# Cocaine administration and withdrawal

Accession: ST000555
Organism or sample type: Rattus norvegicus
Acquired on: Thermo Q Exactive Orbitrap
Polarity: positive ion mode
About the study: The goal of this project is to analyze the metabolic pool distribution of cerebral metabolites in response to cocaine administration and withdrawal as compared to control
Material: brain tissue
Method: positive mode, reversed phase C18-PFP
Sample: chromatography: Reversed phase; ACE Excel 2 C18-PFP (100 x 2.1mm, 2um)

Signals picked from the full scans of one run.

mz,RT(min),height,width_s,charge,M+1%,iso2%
952.8,3.82,3.3e4,4,-,-,-
496.2,3.83,3.3e4,5,-,-,-
853.8,3.83,3.2e4,6,-,-,-
652.0,3.83,2.9e4,3,-,-,-
903.1,3.83,2.9e4,6,-,-,-
411.2,3.84,3.6e4,3,-,-,-
352.1,3.85,1.1e5,3,1,22,13
620.8,3.85,1.0e5,3,1,38,25
402.1,3.85,8.6e4,3,-,-,-
482.2,3.85,5.8e4,2,-,-,-
634.8,3.85,5.7e4,3,1,50,-
629.2,3.85,5.6e4,2,-,-,-
412.2,3.85,4.9e4,3,-,-,-
403.1,3.85,4.5e4,3,-,-,-
631.9,3.85,3.9e4,3,-,-,-
652.9,3.85,3.4e4,4,1,54,-
634.0,3.85,3.2e4,3,-,-,-
497.2,3.85,3.1e4,3,-,-,-
658.1,3.85,2.8e4,3,-,-,-
601.2,3.85,2.8e4,2,-,-,-
334.2,3.85,1.3e5,3,-,-,-
626.1,3.85,1.1e5,2,-,-,-
625.0,3.85,1.1e5,3,-,-,-
401.1,3.85,8.7e4,3,-,-,-
627.1,3.85,8.6e4,2,-,-,-
404.1,3.85,8.0e4,3,-,-,-
620.1,3.85,7.3e4,3,-,-,-
325.3,3.85,6.6e4,3,1,35,-
725.1,3.85,6.4e4,3,-,-,-
628.3,3.85,6.2e4,4,-,-,-
619.1,3.85,5.7e4,2,-,-,-
656.1,3.85,4.8e4,2,-,-,-
405.1,3.85,4.3e4,3,-,-,-
925.0,3.85,4.1e4,3,-,-,-
630.3,3.85,4.0e4,3,-,-,-
623.9,3.85,3.8e4,3,-,-,-
386.2,3.85,3.7e4,6,-,-,-
631.1,3.85,3.6e4,3,-,-,-
799.6,3.85,3.4e4,4,-,-,-
406.1,3.85,3.4e4,3,-,-,-
414.2,3.85,3.4e4,3,-,-,-
134.2,3.85,3.3e4,3,-,-,-
967.1,3.85,3.2e4,3,-,-,-
299.4,3.85,3.2e4,3,-,-,-
931.9,3.85,3.0e4,6,-,-,-
413.2,3.85,3.0e4,3,-,-,-
780.7,3.85,2.9e4,3,-,-,-
324.3,3.86,1.2e5,3,-,-,-
197.0,3.86,8.0e4,9,-,-,-
850.2,3.86,7.8e4,2,1,52,-
472.4,3.86,6.2e4,2,-,-,-
410.1,3.86,6.0e4,3,-,-,-
491.8,3.86,5.6e4,2,-,-,-
921.4,3.86,3.2e4,2,-,-,-
387.2,3.86,3.2e4,3,-,-,-
999.5,3.86,3.1e4,6,-,-,-
920.4,3.86,2.8e4,4,-,-,-
650.5,3.87,6.4e4,3,-,-,-
335.2,3.87,3.7e4,6,-,-,-
222.1,3.87,3.4e4,4,-,-,-
146.3,3.88,5.3e4,9,-,-,-
973.6,3.89,5.6e4,2,1,47,-
164.1,3.89,7.6e4,8,-,-,-
672.5,3.89,4.1e4,5,-,-,-
893.3,3.89,3.6e4,3,1,54,-
101.2,3.89,3.3e4,47,-,-,-
502.9,3.90,8.2e4,2,-,-,-
129.2,3.90,5.8e4,5,-,-,-
494.3,3.90,5.4e4,2,-,-,-
224.1,3.90,5.3e4,3,-,-,-
504.3,3.90,3.4e4,3,-,-,-
454.4,3.90,3.3e4,3,-,-,-
329.3,3.90,3.2e4,15,-,-,-
972.7,3.91,9.2e4,3,-,-,-
159.2,3.91,6.4e4,3,-,-,-
513.9,3.91,5.5e4,3,-,-,-
191.2,3.91,3.8e4,8,-,-,-
983.3,3.91,3.1e4,5,-,-,-
306.2,3.92,1.0e5,4,1,26,-
293.0,3.92,7.0e4,3,-,-,-
211.4,3.92,6.5e4,3,-,-,-
217.1,3.92,5.7e4,6,-,-,-
975.7,3.92,5.7e4,4,1,63,-
177.0,3.92,4.2e4,46,-,-,-
810.4,3.92,3.1e4,4,-,-,-
749.7,3.92,2.9e4,4,1,66,-
274.2,3.92,2.9e4,3,-,-,-
294.1,3.92,6.3e4,4,1,34,-
912.5,3.92,5.8e4,4,1,88,-
976.1,3.92,5.4e4,5,1,70,-
856.1,3.92,4.1e4,6,-,-,-
903.9,3.92,4.1e4,3,-,-,-
969.4,3.92,3.8e4,3,-,-,-
875.9,3.92,3.1e4,4,1,61,-
883.8,3.92,3.0e4,3,1,83,-
469.1,3.92,2.8e4,5,-,-,-
904.6,3.93,9.3e4,3,1,35,-
318.2,3.93,4.7e4,3,-,-,-
963.6,3.93,4.5e4,3,1,56,-
694.5,3.93,4.0e4,3,-,-,-
